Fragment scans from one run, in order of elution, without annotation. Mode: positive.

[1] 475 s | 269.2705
**VS (over 50%)** 83.0539, 97.0716, 111.0898
**S (20 to 50%)** 85.0700, 125.1062
**M (5 to 20%)** 81.0381, 85.0310, 99.0882, 112.0963, 123.0950, 139.1280, 158.1705, 165.0576, 167.1511, 178.8965, 189.1468, 197.0860, 225.9632

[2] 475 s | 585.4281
**VS (over 50%)** 145.0775, 221.1359, 299.1261, 352.2303, 504.3589, 585.4303
**S (20 to 50%)** 109.0723, 119.0588, 157.0798, 159.0952, 171.0968, 175.1267, 185.1128, 197.1126, 201.1465, 505.3659, 567.4207, 583.4105

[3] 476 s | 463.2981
**VS (over 50%)** 463.2978
**S (20 to 50%)** 461.3291
**M (5 to 20%)** 95.0562, 109.0722, 149.0699, 403.2769, 404.2765
**W (up to 5%)** 82.9783, 110.0742, 133.0735, 141.0394, 166.0755, 167.0469, 183.0199, 196.9763, 338.2746, 405.3025, 446.3464

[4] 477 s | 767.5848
**VS (over 50%)** 357.2701
**S (20 to 50%)** 358.2719
**M (5 to 20%)** 339.2596, 375.2800, 713.5540, 714.5482, 731.5651, 732.5716, 749.5751, 750.5738, 767.5842
**W (up to 5%)** 215.1618, 247.1540, 321.2449, 340.2636, 355.2491, 359.2760, 409.3174

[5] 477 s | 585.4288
**VS (over 50%)** 119.0586, 504.3548
**S (20 to 50%)** 121.0744, 131.0593, 133.0759, 135.0930, 145.0778, 157.0788, 159.0938, 171.0950, 173.1100, 175.1309, 221.1348, 285.2092, 299.1260, 352.2316, 505.3644, 585.4235

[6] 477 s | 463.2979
**VS (over 50%)** 463.2987
**S (20 to 50%)** 461.3360
**M (5 to 20%)** 109.0771, 141.0418, 165.0692, 331.3005, 341.2763, 403.2675, 404.2870, 429.3418
**W (up to 5%)** 129.0412, 142.0441, 149.0768, 183.0218, 225.0352, 299.0497, 400.3354, 426.3718

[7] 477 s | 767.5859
**VS (over 50%)** 357.2701
**S (20 to 50%)** 358.2738
**M (5 to 20%)** 375.2793, 379.2764, 409.3209, 713.5533, 731.5629, 749.5748, 750.5770, 767.5864
**W (up to 5%)** 201.1434, 215.1614, 247.1557, 321.2454, 339.2589, 359.2754, 714.5588, 732.5677

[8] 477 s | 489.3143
**VS (over 50%)** 489.3128
**M (5 to 20%)** 165.0692, 429.2956
**W (up to 5%)** 81.0384, 95.0572, 121.0762, 137.0346, 151.1296, 153.0737, 307.1543, 353.1560, 430.2885, 486.2532, 486.3589, 487.2395, 487.2850, 487.3450, 487.3802

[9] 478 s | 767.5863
**VS (over 50%)** 357.2704
**S (20 to 50%)** 358.2742
**M (5 to 20%)** 339.2583, 375.2823, 409.3239, 713.5526, 731.5650, 732.5673, 749.5762, 750.5790, 767.5844
**W (up to 5%)** 215.1620, 221.1358, 247.1539, 261.1697, 379.2745, 410.3258, 714.5589

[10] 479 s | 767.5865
**VS (over 50%)** 357.2701
**S (20 to 50%)** 358.2737
**M (5 to 20%)** 339.2599, 713.5549, 731.5636, 732.5667, 749.5754, 750.5811, 767.5869
**W (up to 5%)** 161.1105, 215.1622, 247.1540, 261.1708, 275.1870, 359.2774, 375.2824, 409.3222, 714.5585

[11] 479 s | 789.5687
**VS (over 50%)** 789.5689
**M (5 to 20%)** 397.2633, 403.2748, 409.3237, 415.2756
**W (up to 5%)** 358.2717, 398.2667, 401.2611, 402.2624, 404.2776, 405.2913, 406.2984, 407.3072, 410.3274, 416.2786, 417.2829, 433.2855, 787.5539

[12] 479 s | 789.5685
**VS (over 50%)** 789.5682
**M (5 to 20%)** 397.2640, 403.2751, 415.2753
**W (up to 5%)** 398.2666, 401.2583, 404.2796, 405.2916, 407.3047, 409.3219, 416.2792, 417.2826, 433.2850, 787.5482

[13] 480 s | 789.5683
**VS (over 50%)** 789.5678
**M (5 to 20%)** 397.2633, 415.2751
**W (up to 5%)** 398.2671, 399.2705, 403.2771, 404.2783, 405.2910, 407.3052, 409.3233, 416.2793, 433.2856, 787.5524

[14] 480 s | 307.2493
**VS (over 50%)** 305.2893, 307.2492
**M (5 to 20%)** 81.0396, 83.0163, 83.0556, 97.0714, 107.0565, 111.0890, 132.0740, 151.9823, 165.0722, 171.1209, 240.0713, 266.2430, 287.2626, 292.2414, 304.2782, 305.3284

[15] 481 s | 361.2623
**VS (over 50%)** 361.2632
**W (up to 5%)** 95.0556, 97.0743, 119.0598, 120.0595, 121.0735, 149.1118, 183.0472, 205.1458, 217.1812, 268.2840, 271.1603, 301.2426, 306.2698, 323.2562, 341.2722, 359.2482, 359.2886

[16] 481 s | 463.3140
**VS (over 50%)** 463.3115
**S (20 to 50%)** 461.3334
**M (5 to 20%)** 141.0416, 165.0665
**W (up to 5%)** 82.9134, 142.0456, 166.1396, 183.0175, 215.1708, 219.1653, 285.1792, 403.2775, 427.3457, 432.4695, 443.3237, 446.3613, 460.4095, 461.5066

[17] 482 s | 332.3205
**VS (over 50%)** 332.3214
**S (20 to 50%)** 119.0582
**M (5 to 20%)** 91.0237, 240.2529
**W (up to 5%)** 101.8629, 103.0244, 104.0296, 109.0745, 117.0430, 120.0624, 166.1434, 212.2182, 213.2225, 241.2570, 242.2540, 252.2481, 315.2172, 330.2669

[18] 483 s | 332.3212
**VS (over 50%)** 332.3209
**S (20 to 50%)** 119.0590
**M (5 to 20%)** 91.0243, 240.2535
**W (up to 5%)** 92.0300, 116.0344, 117.0431, 120.0638, 179.1309, 212.1938, 212.2200, 213.2246, 215.0919, 239.2191, 241.2555, 312.2791, 312.3289, 317.2725

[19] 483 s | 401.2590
**VS (over 50%)** 401.2591
**W (up to 5%)** 124.9950, 137.0358, 399.1924, 399.3514

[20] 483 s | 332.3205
**VS (over 50%)** 332.3208
**S (20 to 50%)** 119.0588
**M (5 to 20%)** 91.0239, 212.2191, 240.2523
**W (up to 5%)** 92.0265, 95.0570, 117.0417, 120.0616, 152.0811, 213.2239, 214.2368, 241.2605, 275.1086, 291.1044

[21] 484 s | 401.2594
**VS (over 50%)** 401.2594
**W (up to 5%)** 124.9962, 385.3404

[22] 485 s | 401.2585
**VS (over 50%)** 401.2596
**W (up to 5%)** 124.9970, 135.0922, 137.0377, 143.0828, 149.1104, 159.0961, 161.1111, 177.1453, 247.2240, 265.2361, 299.2189, 381.3158, 382.3127, 385.3354, 399.1952, 399.2343, 399.3186

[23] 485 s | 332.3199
**VS (over 50%)** 332.3216
**S (20 to 50%)** 119.0589, 240.2537
**M (5 to 20%)** 91.0233
**W (up to 5%)** 81.0387, 105.0397, 117.0464, 120.0628, 143.0632, 212.2170, 214.2371, 241.0981, 241.2570, 315.2308

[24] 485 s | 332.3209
**VS (over 50%)** 332.3208
**S (20 to 50%)** 119.0592
**M (5 to 20%)** 91.0238, 240.2527
**W (up to 5%)** 77.0065, 112.9702, 115.0291, 117.0429, 120.0612, 203.0433, 212.2193, 213.2177, 239.0766, 241.2517, 248.2320, 263.1951, 312.3171, 330.2298

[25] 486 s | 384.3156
**VS (over 50%)** 384.3154
**S (20 to 50%)** 382.3324
**M (5 to 20%)** 81.0365, 83.0562, 121.0756, 123.0895, 133.0727, 135.0926, 147.0939, 149.1027, 200.1407, 243.1958, 287.2583, 305.2692, 305.2842, 338.3326, 382.2664, 382.4388

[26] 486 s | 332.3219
**VS (over 50%)** 332.3214
**M (5 to 20%)** 91.0234, 119.0586, 240.2523
**W (up to 5%)** 81.0385, 92.0278, 120.0651, 212.2200, 213.2243, 241.2531, 330.1490, 330.2311

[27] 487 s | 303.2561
**VS (over 50%)** 81.0018, 303.2572
**S (20 to 50%)** 80.0187, 83.0547, 91.0239, 95.0559, 97.0725, 109.0736, 119.0590, 121.0767, 123.0546, 133.0769, 135.0926, 145.0768, 284.2839
**M (5 to 20%)** 81.0385, 137.1064, 285.2466

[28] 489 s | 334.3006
**VS (over 50%)** 332.3213, 334.3005
**M (5 to 20%)** 91.0253, 119.0595, 240.2534
**W (up to 5%)** 81.0389, 92.0270, 95.0185, 95.0571, 98.0318, 120.0628, 124.0507, 138.0657, 212.2206, 241.2545, 263.2274, 301.2352, 306.3076

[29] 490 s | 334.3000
**VS (over 50%)** 332.3208, 334.3001
**M (5 to 20%)** 91.0239, 119.0591, 240.2543, 241.2569
**W (up to 5%)** 92.0285, 95.0206, 95.0552, 98.0317, 120.0608, 124.0492, 150.0686, 168.1192, 194.1357, 212.2195, 263.2172, 277.2363

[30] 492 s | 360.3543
**VS (over 50%)** 360.3539
**S (20 to 50%)** 119.0589
**M (5 to 20%)** 91.0230, 120.0665, 240.2504, 268.2861
**W (up to 5%)** 81.0387, 83.0535, 95.0180, 95.0560, 97.0731, 98.0316, 115.0289, 117.0444, 241.2579, 242.2711, 358.2701, 358.3352

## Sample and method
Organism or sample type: Homo sapiens
Instrument: maXis
Sample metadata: treatment: storage in 100% ethanol; material: feces on swab
Title: 20200205 FecalKit LCMS Evaluation
Repository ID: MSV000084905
